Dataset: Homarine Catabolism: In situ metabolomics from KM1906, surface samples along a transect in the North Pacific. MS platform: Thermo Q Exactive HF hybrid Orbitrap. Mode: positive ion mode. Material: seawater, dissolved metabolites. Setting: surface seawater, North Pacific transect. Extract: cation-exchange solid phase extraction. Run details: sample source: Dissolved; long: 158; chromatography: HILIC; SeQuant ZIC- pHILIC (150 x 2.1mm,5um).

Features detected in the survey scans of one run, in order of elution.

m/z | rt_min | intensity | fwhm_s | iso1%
84.081 | 3.90 | 2.5e4 | 40 | -
60.058 | 3.90 | 2.4e4 | 8 | -
121.051 | 3.90 | 2.2e4 | 7 | -
167.082 | 3.90 | 2.1e4 | 11 | -
234.134 | 3.90 | 2.1e4 | 5 | -
157.086 | 3.90 | 1.9e4 | 5 | -
73.040 | 3.90 | 1.8e4 | 5 | -
136.076 | 3.90 | 1.7e4 | 13 | -
242.064 | 3.90 | 1.6e4 | 8 | -
119.061 | 3.91 | 6.1e4 | 36 | -
84.056 | 3.91 | 4.1e4 | 7 | -
145.076 | 3.91 | 3.2e4 | 9 | -
97.051 | 3.91 | 3.0e4 | 16 | -
288.290 | 3.91 | 2.9e4 | 92 | -
150.027 | 3.91 | 2.0e4 | 66 | -
166.069 | 3.91 | 1.8e4 | 5 | -
111.064 | 3.93 | 7.7e4 | 31 | -
396.916 | 3.93 | 4.3e4 | 11 | -
226.053 | 3.93 | 3.7e4 | 18 | -
281.056 | 3.93 | 3.6e4 | 19 | -
106.066 | 3.93 | 3.1e4 | 10 | -
151.097 | 3.93 | 2.9e4 | 59 | -
126.066 | 3.93 | 2.6e4 | 21 | -
304.248 | 3.93 | 2.5e4 | 15 | -
179.064 | 3.93 | 2.3e4 | 13 | -
552.872 | 3.93 | 2.3e4 | 21 | -
322.910 | 3.93 | 2.0e4 | 16 | -
117.103 | 3.93 | 1.9e4 | 36 | -
231.159 | 3.93 | 1.9e4 | 9 | -
208.170 | 3.93 | 1.9e4 | 17 | -
126.092 | 3.93 | 1.8e4 | 18 | -
181.015 | 3.93 | 1.7e4 | 6 | -
125.037 | 3.95 | 1.2e5 | 35 | -
86.097 | 3.95 | 4.4e4 | 11 | -
171.138 | 3.95 | 3.4e4 | 47 | -
155.118 | 3.95 | 2.5e4 | 29 | -
185.154 | 3.95 | 2.4e4 | 7 | -
139.112 | 3.95 | 2.1e4 | 33 | -
73.065 | 3.95 | 2.1e4 | 33 | -
209.013 | 3.95 | 2.0e4 | 13 | -
105.070 | 3.95 | 2.0e4 | 6 | -
253.097 | 3.95 | 2.0e4 | 6 | -
197.129 | 3.95 | 1.7e4 | 8 | -
230.248 | 3.96 | 6.3e4 | 108 | -
108.081 | 3.96 | 2.8e4 | 46 | -
193.095 | 3.96 | 2.7e4 | 8 | -
158.097 | 3.96 | 2.4e4 | 7 | -
242.056 | 3.96 | 2.3e4 | 17 | -
123.117 | 3.96 | 2.2e4 | 32 | -
230.065 | 3.96 | 2.1e4 | 46 | -
120.081 | 3.96 | 2.1e4 | 5 | -
144.928 | 3.96 | 1.7e4 | 4 | -
109.065 | 3.96 | 1.6e4 | 11 | -
118.123 | 3.98 | 7.4e4 | 32 | -
105.045 | 3.98 | 4.7e4 | 68 | -
335.978 | 3.98 | 4.0e4 | 36 | -
178.123 | 3.98 | 2.7e4 | 23 | -
71.050 | 3.98 | 2.5e4 | 21 | -
360.181 | 3.98 | 2.3e4 | 26 | -
124.399 | 3.98 | 2.2e4 | 23 | -
262.144 | 3.98 | 2.1e4 | 17 | -
126.128 | 3.98 | 2.1e4 | 18 | -
141.091 | 3.98 | 1.8e4 | 8 | -
191.045 | 3.99 | 8.0e4 | 42 | -
182.118 | 3.99 | 3.2e4 | 17 | -
140.046 | 3.99 | 2.8e4 | 23 | -
170.071 | 3.99 | 2.4e4 | 41 | -
383.114 | 3.99 | 2.1e4 | 7 | -
243.077 | 3.99 | 1.7e4 | 12 | -
137.107 | 3.99 | 1.7e4 | 11 | -
124.112 | 4.01 | 3.0e4 | 13 | -
148.112 | 4.01 | 2.8e4 | 42 | -
151.050 | 4.01 | 2.6e4 | 26 | -
180.066 | 4.01 | 2.5e4 | 57 | -
197.071 | 4.01 | 2.1e4 | 9 | -
246.243 | 4.01 | 1.9e4 | 24 | -
244.061 | 4.01 | 1.6e4 | 9 | -
338.056 | 4.02 | 4.0e4 | 9 | -
123.056 | 4.02 | 3.1e4 | 29 | -
113.071 | 4.02 | 2.0e4 | 18 | -
196.097 | 4.02 | 1.8e4 | 16 | -
89.080 | 4.04 | 1.1e5 | 12 | -
128.107 | 4.04 | 2.5e4 | 128 | -
149.117 | 4.04 | 2.1e4 | 24 | -
131.163 | 4.04 | 1.9e4 | 79 | -
170.081 | 4.04 | 1.8e4 | 5 | -
180.102 | 4.04 | 1.8e4 | 9 | -
142.004 | 4.04 | 1.6e4 | 6 | -
170.154 | 4.05 | 1.9e4 | 9 | -
139.061 | 4.05 | 1.8e4 | 8 | -
314.147 | 4.05 | 1.7e4 | 13 | -
140.143 | 4.07 | 3.1e4 | 41 | -
238.061 | 4.07 | 2.8e4 | 30 | -
159.030 | 4.07 | 2.8e4 | 38 | -
275.277 | 4.07 | 2.0e4 | 9 | -
425.267 | 4.07 | 1.8e4 | 18 | -
163.058 | 4.08 | 4.1e4 | 27 | -
250.051 | 4.08 | 3.1e4 | 56 | -
192.123 | 4.08 | 2.8e4 | 15 | -
109.076 | 4.08 | 2.5e4 | 54 | -
218.212 | 4.08 | 2.5e4 | 8 | -
189.149 | 4.08 | 2.0e4 | 17 | -
213.077 | 4.08 | 1.8e4 | 12 | -
220.061 | 4.08 | 1.8e4 | 21 | -
416.373 | 4.08 | 1.6e4 | 10 | -
113.035 | 4.10 | 3.2e4 | 29 | -
268.072 | 4.10 | 2.0e4 | 14 | -
183.169 | 4.10 | 1.8e4 | 23 | -
193.061 | 4.11 | 2.8e4 | 126 | -
227.296 | 4.11 | 2.5e4 | 47 | -
128.144 | 4.11 | 1.9e4 | 20 | -
401.888 | 4.11 | 1.9e4 | 22 | -
165.030 | 4.11 | 1.6e4 | 17 | -
110.072 | 4.13 | 4.2e4 | 20 | -
141.066 | 4.13 | 3.2e4 | 29 | -
289.249 | 4.13 | 2.1e4 | 42 | -
122.071 | 4.13 | 1.9e4 | 10 | -
125.096 | 4.13 | 1.9e4 | 14 | -
244.072 | 4.13 | 1.9e4 | 12 | -
256.072 | 4.13 | 1.8e4 | 29 | -
115.087 | 4.14 | 4.2e4 | 33 | -
206.045 | 4.14 | 4.1e4 | 45 | -
144.928 | 4.14 | 2.8e4 | 42 | -
150.085 | 4.16 | 2.5e4 | 42 | -
101.060 | 4.16 | 2.1e4 | 31 | -
202.144 | 4.16 | 2.0e4 | 17 | -
141.091 | 4.16 | 2.0e4 | 6 | -
166.080 | 4.16 | 1.8e4 | 25 | -
239.128 | 4.16 | 1.7e4 | 26 | -
342.107 | 4.17 | 4.6e4 | 132 | -
131.061 | 4.17 | 3.9e4 | 39 | -
183.998 | 4.17 | 2.1e4 | 30 | -
176.054 | 4.17 | 2.0e4 | 10 | -
291.077 | 4.17 | 1.8e4 | 6 | -
202.050 | 4.17 | 1.8e4 | 30 | -
179.064 | 4.17 | 1.7e4 | 8 | -
151.112 | 4.17 | 1.6e4 | 27 | -
371.327 | 4.17 | 1.6e4 | 7 | -
164.971 | 4.17 | 1.6e4 | 7 | -
216.077 | 4.19 | 2.0e4 | 17 | -
199.049 | 4.19 | 2.0e4 | 28 | -
104.037 | 4.19 | 1.7e4 | 7 | -
208.935 | 4.19 | 1.6e4 | 25 | -
432.239 | 4.19 | 1.6e4 | 6 | -
100.040 | 4.19 | 1.6e4 | 8 | -
493.328 | 4.21 | 2.2e4 | 41 | -
158.081 | 4.21 | 2.2e4 | 41 | -
226.211 | 4.21 | 1.6e4 | 8 | -
230.045 | 4.22 | 6.0e4 | 102 | -
187.062 | 4.22 | 4.2e4 | 39 | -
186.185 | 4.22 | 2.4e4 | 84 | -
115.076 | 4.22 | 1.9e4 | 38 | -
94.029 | 4.24 | 2.9e4 | 34 | -
196.091 | 4.25 | 2.9e4 | 44 | -
60.058 | 4.25 | 2.5e4 | 24 | -
233.056 | 4.25 | 2.0e4 | 25 | -
113.071 | 4.25 | 2.0e4 | 24 | -
262.144 | 4.25 | 1.9e4 | 21 | -
709.516 | 4.25 | 1.7e4 | 11 | -
227.201 | 4.27 | 2.4e4 | 21 | -
125.082 | 4.27 | 2.3e4 | 26 | -
248.164 | 4.27 | 2.0e4 | 46 | -
126.092 | 4.27 | 2.0e4 | 10 | -
105.034 | 4.27 | 1.9e4 | 17 | -
143.107 | 4.27 | 1.6e4 | 6 | -
218.056 | 4.28 | 2.0e4 | 16 | -
160.133 | 4.28 | 1.8e4 | 12 | -
242.056 | 4.30 | 1.9e4 | 8 | -
382.130 | 4.30 | 1.6e4 | 26 | -
135.055 | 4.31 | 9.1e4 | 28 | -
112.051 | 4.31 | 7.8e4 | 28 | -
170.045 | 4.31 | 5.1e4 | 25 | -
105.045 | 4.31 | 3.4e4 | 18 | -
158.097 | 4.31 | 1.9e4 | 24 | -
268.072 | 4.31 | 1.6e4 | 9 | -
195.077 | 4.33 | 1.9e4 | 16 | -
228.076 | 4.33 | 1.8e4 | 20 | -
182.081 | 4.34 | 2.0e4 | 24 | -
139.075 | 4.34 | 1.8e4 | 7 | -
208.170 | 4.36 | 2.5e4 | 15 | -
107.086 | 4.36 | 2.1e4 | 63 | -
156.991 | 4.36 | 2.1e4 | 22 | -
259.071 | 4.38 | 2.2e4 | 77 | -
170.118 | 4.38 | 1.7e4 | 19 | -
251.223 | 4.38 | 1.7e4 | 12 | -
218.936 | 4.39 | 2.0e4 | 37 | -
153.091 | 4.41 | 2.0e4 | 12 | -
428.276 | 4.41 | 1.9e4 | 6 | -
212.033 | 4.42 | 2.0e4 | 33 | -
126.075 | 4.42 | 2.0e4 | 16 | -
267.961 | 4.44 | 3.3e4 | 32 | -
178.061 | 4.44 | 2.0e4 | 29 | -
340.349 | 4.44 | 1.9e4 | 31 | -
399.891 | 4.44 | 1.7e4 | 12 | -
179.064 | 4.44 | 1.7e4 | 7 | -
316.188 | 4.44 | 1.7e4 | 15 | -
150.066 | 4.45 | 4.4e4 | 33 | -
243.077 | 4.45 | 1.9e4 | 18 | -
230.065 | 4.45 | 1.7e4 | 8 | -
105.045 | 4.47 | 3.9e4 | 22 | -
